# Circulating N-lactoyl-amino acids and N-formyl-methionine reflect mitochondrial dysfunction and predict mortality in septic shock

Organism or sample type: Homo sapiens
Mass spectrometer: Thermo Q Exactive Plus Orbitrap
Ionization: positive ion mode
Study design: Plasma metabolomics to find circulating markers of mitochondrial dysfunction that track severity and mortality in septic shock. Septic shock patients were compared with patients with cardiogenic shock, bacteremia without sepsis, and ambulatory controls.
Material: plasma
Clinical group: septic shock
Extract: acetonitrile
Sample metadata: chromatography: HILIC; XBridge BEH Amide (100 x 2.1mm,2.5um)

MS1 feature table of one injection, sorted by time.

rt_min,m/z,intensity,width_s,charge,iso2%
5.52,322.920,1.0e6,7,-,-
5.52,404.866,6.6e5,7,-,-
5.52,557.874,6.6e5,7,-,-
5.52,655.851,6.5e5,7,-,-
5.52,464.905,6.3e5,7,-,-
5.52,459.897,5.6e5,7,-,-
5.52,194.905,5.2e5,13,-,-
5.52,687.888,4.6e5,5,-,-
5.52,77.927,4.5e5,13,-,-
5.52,494.944,4.3e5,5,-,-
5.52,756.838,3.9e5,7,-,-
5.52,306.889,3.9e5,6,-,-
5.52,324.918,3.8e5,6,-,-
5.52,692.897,3.3e5,5,-,-
5.52,698.797,3.0e5,7,-,-
5.52,657.852,2.9e5,6,-,-
5.52,559.872,2.9e5,6,-,-
5.52,401.856,2.8e5,6,-,-
5.52,796.773,2.4e5,6,-,-
5.52,221.933,2.4e5,6,-,-
5.52,406.864,2.4e5,8,-,-
5.52,461.894,2.0e5,6,-,-
5.52,854.815,2.0e5,6,-,-
5.52,594.919,1.9e5,5,-,-
5.52,114.893,1.9e5,13,-,-
5.52,518.874,1.9e5,6,-,-
5.52,662.861,1.8e5,5,-,-
5.52,562.862,1.8e5,7,-,-
5.52,172.973,1.8e5,6,-,-
5.52,138.934,1.7e5,9,-,-
5.52,464.887,1.6e5,6,-,-
5.52,226.941,1.6e5,6,-,-
5.52,354.958,1.5e5,6,-,-
5.52,758.838,1.5e5,6,-,-
5.52,564.881,1.2e5,6,-,-
5.52,270.950,1.1e5,5,-,-
5.52,504.822,1.1e5,7,-,-
5.52,662.816,8.9e4,6,-,-
5.54,396.967,1.1e6,5,-,-
5.54,298.990,1.1e6,5,-,-
5.54,295.980,7.1e5,5,-,-
5.54,393.957,7.0e5,5,-,-
5.54,224.943,6.5e5,7,-,-
5.54,448.004,6.5e5,7,-,-
5.54,690.898,6.2e5,6,-,-
5.54,592.921,4.8e5,5,-,-
5.54,589.911,4.1e5,5,-,-
5.54,319.910,4.1e5,6,-,-
5.54,485.959,3.9e5,6,-,-
5.54,398.965,3.3e5,5,-,-
5.54,502.842,3.1e5,6,-,-
5.54,372.092,3.0e5,6,-,-
5.54,491.934,3.0e5,5,-,-
5.54,92.062,2.4e5,6,-,-
5.54,368.926,2.3e5,5,-,-
5.54,366.911,2.1e5,6,-,-
5.54,300.988,2.1e5,5,-,-
5.54,297.978,2.0e5,5,-,-
5.54,600.819,2.0e5,6,-,-
5.54,496.942,1.9e5,5,-,-
5.54,788.874,1.8e5,5,-,-
5.54,670.759,1.7e5,8,-,-
5.54,420.897,1.5e5,5,-,-
5.54,222.899,1.2e5,12,-,-
5.54,308.887,1.1e5,5,-,-
5.54,276.907,7.5e4,14,-,-
5.54,434.849,6.5e4,10,-,-
5.56,121.028,7.2e5,7,-,-
5.56,376.017,3.1e5,5,-,-
5.56,136.886,2.5e5,10,-,-
5.56,136.922,2.1e5,10,-,-
5.56,473.994,1.9e5,5,-,-
5.56,94.926,1.8e5,14,-,-
5.56,79.990,1.5e5,14,-,-
5.56,443.956,1.4e5,5,-,-
5.56,735.887,1.4e5,5,-,-
5.56,362.855,1.1e5,7,-,-
5.56,303.879,1.1e5,5,-,-
5.56,136.961,1.1e5,14,-,-
5.56,136.916,1.0e5,9,-,-
5.56,338.888,1.0e5,9,-,-
5.58,308.984,7.9e5,5,-,-
5.58,136.947,7.7e5,13,-,-
5.58,441.958,7.3e5,6,-,-
5.58,305.965,6.8e5,5,-,-
5.58,213.005,5.6e5,5,-,-
5.58,152.022,4.1e5,5,-,-
5.58,539.935,3.9e5,6,-,-
5.58,155.041,3.6e5,5,-,-
5.58,175.049,3.5e5,5,-,-
5.58,637.912,3.3e5,5,-,-
5.58,172.030,3.2e5,5,-,-
5.58,209.987,3.1e5,5,-,-
5.58,234.933,2.6e5,10,-,-
5.58,272.977,2.3e5,7,-,-
5.58,138.933,2.2e5,14,-,-
5.58,176.886,2.1e5,14,-,-
5.58,367.150,1.8e5,7,-,-
5.58,629.805,1.4e5,10,-,-
5.58,434.829,1.3e5,13,-,-
5.58,140.942,1.3e5,13,-,-
5.58,94.934,1.1e5,6,-,-
5.58,178.865,1.0e5,14,-,-
5.58,405.105,9.7e4,6,-,-
5.58,301.970,9.0e4,6,-,-
5.60,180.871,1.0e6,15,-,-
5.60,374.808,6.7e5,15,-,-
5.60,138.919,6.4e5,16,-,-
5.60,351.068,6.0e5,5,-,-
5.60,241.095,3.2e5,5,-,-
5.60,176.882,3.0e5,15,-,-
5.60,570.761,2.9e5,7,-,-
5.60,376.806,2.6e5,15,-,-
5.60,203.139,2.3e5,8,-,-
5.60,98.926,2.1e5,15,-,-
5.60,94.933,2.1e5,7,-,-
5.60,154.063,2.1e5,8,-,-
5.60,430.794,1.7e5,14,-,-
5.60,336.852,1.6e5,15,-,-
5.60,510.740,1.5e5,14,-,-
5.60,634.761,9.9e4,5,-,-
5.62,405.078,1.0e6,5,-,-
5.62,182.058,9.3e5,5,-,-
5.62,189.100,8.1e5,5,-,-
5.62,412.764,3.9e5,7,-,-
5.62,298.045,2.9e5,4,-,-
5.62,414.762,2.2e5,8,-,-
5.62,474.764,2.1e5,7,-,-
5.62,242.967,1.9e5,6,-,-
5.62,158.056,1.9e5,7,-,-
5.62,632.759,1.9e5,14,-,-
5.62,276.928,1.7e5,4,-,-
5.62,572.741,1.4e5,7,-,-
5.62,256.300,1.2e5,26,-,-
5.62,574.720,1.1e5,5,-,-
5.62,123.055,1.0e5,9,-,-
5.62,534.785,9.2e4,5,-,-
5.62,92.037,7.3e4,7,-,-
5.64,208.118,1.2e6,5,-,-
5.64,120.065,9.6e5,4,1,-
5.64,314.787,8.8e5,8,-,-
5.64,232.842,7.3e5,9,-,-
5.64,276.831,5.6e5,9,-,-
5.64,288.074,5.5e5,6,-,-
5.64,210.122,4.7e5,5,-,-
5.64,376.787,4.0e5,8,-,-
5.64,178.951,3.3e5,6,-,-
5.64,234.840,2.4e5,8,-,-
5.64,326.030,2.3e5,5,-,-
5.64,378.785,1.8e5,7,-,-
5.64,205.085,1.5e5,6,-,-
5.64,294.095,1.2e5,5,-,-
5.64,118.061,9.3e4,5,-,-
5.64,97.040,7.3e4,9,-,-
5.64,128.071,6.2e4,7,-,-
5.64,115.069,6.1e4,8,-,-
5.66,341.330,7.0e5,4,-,-
5.66,195.977,6.7e5,7,-,-
5.66,332.274,3.2e5,4,-,-
5.66,316.785,2.9e5,8,-,-
5.66,175.108,2.3e5,7,-,-
5.66,414.744,2.2e5,7,-,-
5.66,476.743,2.2e5,6,-,-
5.66,370.753,1.9e5,6,-,-
5.66,278.829,1.5e5,8,-,-
5.66,576.700,1.4e5,7,-,-
5.66,84.080,1.2e5,6,-,-
5.66,514.699,1.1e5,5,-,-
5.66,146.081,1.0e5,9,-,-
5.66,233.933,9.3e4,5,-,-
5.66,229.118,7.9e4,6,-,-
5.66,372.751,7.4e4,5,-,-
5.68,172.166,9.2e5,5,-,-
5.68,355.011,5.2e5,5,-,-
5.68,246.237,4.7e5,6,-,-
5.68,111.148,4.2e5,5,-,-
5.68,116.107,4.1e5,9,-,-
5.68,74.060,4.0e5,7,-,-
5.68,124.087,3.0e5,13,-,-
5.68,103.039,2.4e5,5,-,-
5.68,249.054,1.3e5,5,-,-
5.68,638.698,1.3e5,5,-,-
5.68,338.831,1.2e5,6,-,-
5.68,128.107,7.4e4,6,-,-
5.70,118.086,4.8e5,7,-,-
5.70,241.154,2.6e5,7,-,-
5.70,83.060,2.6e5,4,-,-
5.70,163.110,2.4e5,5,-,-
5.70,330.139,2.1e5,9,-,-
5.70,111.055,1.4e5,14,-,-
5.70,91.054,7.9e4,7,-,-
5.70,110.060,6.2e4,7,-,-
5.70,98.060,5.9e4,5,-,-
5.72,144.102,1.1e6,6,-,-
5.72,274.910,4.2e5,5,-,-
5.72,220.941,4.0e5,4,-,-
5.74,146.925,1.1e6,5,-,-
5.74,164.029,1.0e6,5,-,-
5.74,472.939,9.8e5,6,-,-
5.74,78.046,8.1e5,6,-,-
